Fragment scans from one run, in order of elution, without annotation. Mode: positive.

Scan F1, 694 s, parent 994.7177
{135.088, 3}, {353.210, 3}, {359.038, 3}, {371.095, 4}, {390.270, 2}, {464.343, 2}, {766.569, 7}, {767.581, 2}
{768.551, 2}, {783.529, 2}, {792.569, 2}, {794.639, 3}, {992.701, 3}, {994.716, 100}

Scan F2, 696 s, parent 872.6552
{146.974, 5}, {184.073, 100}, {185.078, 9}, {205.100, 4}, {264.266, 4}, {534.526, 10}, {665.586, 4}, {809.546, 5}
{811.551, 7}, {812.559, 7}, {813.582, 7}, {870.633, 8}, {872.654, 16}

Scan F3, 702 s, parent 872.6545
{179.181, 4}, {184.073, 100}, {185.081, 7}, {279.001, 4}, {296.969, 5}, {441.204, 6}, {457.218, 5}, {483.162, 6}
{618.535, 5}, {811.564, 4}, {813.573, 10}, {814.583, 7}, {870.636, 14}, {870.783, 5}

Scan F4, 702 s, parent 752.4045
{184.072, 11}, {203.181, 5}, {361.272, 35}, {362.276, 10}, {387.282, 5}, {390.273, 4}, {392.295, 4}, {709.377, 100}
{710.383, 48}, {711.378, 66}, {712.380, 25}, {713.378, 6}

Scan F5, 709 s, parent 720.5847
{93.070, 15}, {184.074, 100}, {185.082, 11}, {361.278, 11}

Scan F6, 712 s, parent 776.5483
{81.061, 7}, {109.099, 5}, {145.996, 11}, {164.008, 16}, {184.074, 100}, {185.077, 32}, {271.113, 5}, {275.148, 5}
{387.283, 9}, {389.315, 6}, {418.309, 6}, {731.501, 13}, {772.629, 14}, {773.608, 13}

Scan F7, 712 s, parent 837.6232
{184.071, 100}, {207.101, 8}, {491.596, 12}, {534.490, 8}, {653.555, 5}, {768.593, 7}, {774.563, 6}, {778.560, 6}
{833.602, 6}, {834.608, 10}, {835.688, 6}, {837.625, 7}

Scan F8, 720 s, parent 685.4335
{163.151, 5}, {179.071, 7}, {179.099, 5}, {184.072, 14}, {213.086, 5}, {239.119, 4}, {367.172, 11}, {427.221, 5}
{487.322, 5}, {496.291, 5}, {552.316, 6}, {557.305, 5}, {609.383, 5}, {685.433, 100}

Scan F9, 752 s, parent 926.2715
{239.096, 25}, {297.080, 23}, {301.059, 16}, {343.021, 16}, {355.069, 100}, {357.066, 17}, {359.031, 25}, {371.097, 95}
{372.097, 25}, {429.090, 43}, {430.097, 30}, {445.121, 16}, {922.015, 82}, {923.007, 48}

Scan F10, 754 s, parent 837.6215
{146.985, 18}, {184.073, 100}, {185.077, 7}, {651.527, 4}, {652.535, 6}, {653.528, 6}, {775.521, 8}, {776.523, 5}
{777.540, 11}, {778.541, 7}, {782.561, 4}, {834.608, 10}, {835.589, 7}, {837.612, 11}

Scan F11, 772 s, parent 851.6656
{184.073, 100}, {185.075, 18}, {186.081, 5}, {723.489, 5}, {782.563, 14}, {783.568, 15}, {849.651, 4}

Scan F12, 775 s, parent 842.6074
{86.098, 9}, {184.074, 100}, {641.586, 11}, {659.550, 13}, {661.546, 21}, {772.540, 9}, {782.563, 17}, {783.559, 18}
{784.543, 15}, {785.549, 51}, {786.541, 14}, {787.574, 26}, {788.565, 10}, {842.604, 17}

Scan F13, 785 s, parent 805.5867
{86.096, 7}, {146.981, 41}, {184.073, 100}, {387.281, 4}, {603.536, 16}, {604.544, 6}, {621.489, 7}, {625.516, 53}
{626.525, 12}, {627.526, 14}, {745.502, 10}, {749.512, 47}, {750.513, 12}, {751.517, 10}

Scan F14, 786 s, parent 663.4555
{116.072, 7}, {137.060, 7}, {165.054, 11}, {439.201, 44}, {440.208, 13}, {495.265, 100}, {495.423, 8}, {495.525, 7}
{496.272, 25}, {551.323, 97}, {552.331, 22}, {607.399, 43}, {608.385, 8}, {663.456, 12}

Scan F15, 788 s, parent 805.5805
{144.114, 5}, {146.981, 39}, {184.072, 100}, {185.074, 10}, {361.274, 6}, {603.530, 17}, {625.514, 34}, {626.525, 13}
{627.535, 13}, {745.519, 10}, {746.517, 7}, {749.506, 36}, {750.506, 14}, {751.522, 8}

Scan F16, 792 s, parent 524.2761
{77.040, 8}, {91.053, 7}, {120.969, 10}, {124.999, 12}, {164.008, 18}, {167.976, 10}, {184.074, 100}, {185.077, 6}
{203.177, 10}, {361.280, 15}, {362.288, 7}, {383.248, 18}, {385.274, 9}, {481.227, 18}

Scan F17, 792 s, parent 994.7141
{164.004, 7}, {184.069, 10}, {267.258, 7}, {451.944, 7}, {497.755, 10}, {610.876, 10}, {668.670, 8}, {723.485, 6}
{757.557, 7}, {766.582, 23}, {773.253, 6}, {776.574, 6}, {782.559, 22}, {994.719, 100}

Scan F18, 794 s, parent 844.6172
{146.981, 32}, {184.072, 100}, {661.549, 7}, {662.553, 10}, {782.559, 8}, {783.531, 21}, {785.537, 56}, {786.542, 31}
{786.588, 17}, {787.549, 41}, {788.603, 16}, {789.565, 10}, {842.590, 9}, {844.611, 80}

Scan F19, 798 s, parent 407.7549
{86.096, 31}, {163.013, 45}, {170.998, 15}, {184.072, 43}, {203.021, 19}, {311.165, 14}, {335.174, 17}, {336.191, 13}
{337.182, 40}, {339.182, 12}, {347.185, 18}, {353.181, 23}, {355.191, 100}, {356.197, 24}

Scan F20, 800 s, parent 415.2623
{124.999, 69}, {163.015, 65}, {184.073, 88}, {256.001, 91}, {309.146, 47}, {312.029, 44}, {321.204, 50}, {329.177, 85}
{331.214, 58}, {335.165, 73}, {336.168, 37}, {339.225, 95}, {347.186, 100}, {365.197, 46}

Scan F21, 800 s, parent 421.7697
{86.096, 21}, {163.014, 47}, {184.071, 67}, {226.941, 19}, {313.205, 18}, {335.166, 46}, {336.174, 18}, {337.182, 40}
{339.216, 42}, {353.176, 18}, {355.190, 100}, {356.200, 30}, {357.199, 26}, {357.228, 20}

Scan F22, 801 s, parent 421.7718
{86.096, 32}, {125.000, 31}, {163.014, 22}, {184.072, 40}, {333.152, 53}, {335.169, 58}, {337.183, 58}, {339.219, 78}
{340.218, 25}, {353.174, 37}, {355.192, 100}, {356.193, 41}, {357.234, 67}, {419.252, 27}

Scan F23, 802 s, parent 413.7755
{181.026, 23}, {184.073, 66}, {311.166, 24}, {321.214, 24}, {327.160, 32}, {329.175, 32}, {331.212, 39}, {335.167, 31}
{339.219, 100}, {340.225, 44}, {347.184, 38}, {353.181, 28}, {355.192, 27}, {357.228, 24}

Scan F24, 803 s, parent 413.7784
{86.097, 27}, {184.073, 68}, {256.005, 38}, {312.026, 36}, {327.165, 49}, {331.217, 28}, {335.168, 56}, {337.204, 30}
{339.222, 100}, {340.225, 35}, {347.187, 58}, {355.197, 31}, {357.228, 58}, {365.199, 29}

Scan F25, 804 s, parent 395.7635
{136.930, 21}, {155.094, 17}, {197.981, 20}, {221.157, 20}, {295.192, 44}, {313.199, 17}, {319.190, 15}, {331.216, 100}
{332.218, 28}, {333.216, 25}, {339.220, 25}, {343.193, 43}, {357.231, 27}, {361.202, 25}

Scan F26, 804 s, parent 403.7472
{125.002, 20}, {184.071, 34}, {185.013, 21}, {198.964, 20}, {221.955, 19}, {252.957, 22}, {256.003, 21}, {309.148, 21}
{313.203, 36}, {337.204, 100}, {338.205, 35}, {339.217, 26}, {340.224, 24}, {359.170, 43}

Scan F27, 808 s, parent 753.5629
{184.075, 10}, {337.271, 8}, {361.273, 100}, {362.277, 25}, {363.285, 11}, {364.259, 8}, {387.284, 13}, {389.302, 9}
{390.274, 12}, {392.292, 27}, {609.517, 11}, {611.538, 18}, {613.552, 38}, {614.559, 10}

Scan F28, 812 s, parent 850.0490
{184.074, 23}, {204.988, 8}, {232.118, 8}, {277.159, 12}, {700.526, 8}, {711.048, 9}, {728.995, 8}, {743.223, 8}
{746.396, 9}, {759.762, 11}, {804.466, 8}, {808.001, 100}, {808.999, 14}, {850.045, 28}

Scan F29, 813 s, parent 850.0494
{185.162, 9}, {187.104, 7}, {393.262, 7}, {628.542, 7}, {647.912, 8}, {756.412, 7}, {766.773, 7}, {777.916, 8}
{808.001, 100}, {809.004, 18}, {810.016, 7}, {835.279, 9}, {847.449, 12}, {850.048, 54}

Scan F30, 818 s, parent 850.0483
{84.086, 5}, {86.099, 7}, {110.073, 10}, {213.159, 4}, {619.265, 5}, {636.167, 4}, {782.426, 6}, {808.002, 100}
{809.012, 16}, {850.045, 9}

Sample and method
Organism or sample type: Homo sapiens
MS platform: maXis
Study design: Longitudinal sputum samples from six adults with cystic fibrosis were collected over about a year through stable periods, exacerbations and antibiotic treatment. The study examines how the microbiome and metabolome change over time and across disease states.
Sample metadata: extract: ethyl acetate and methanol; clinical group: cystic fibrosis; method: Bruker maXis Impact II, C18 reversed-phase LC-MS/MS; material: sputum
Project: Longitudinal CF Sputum Samples
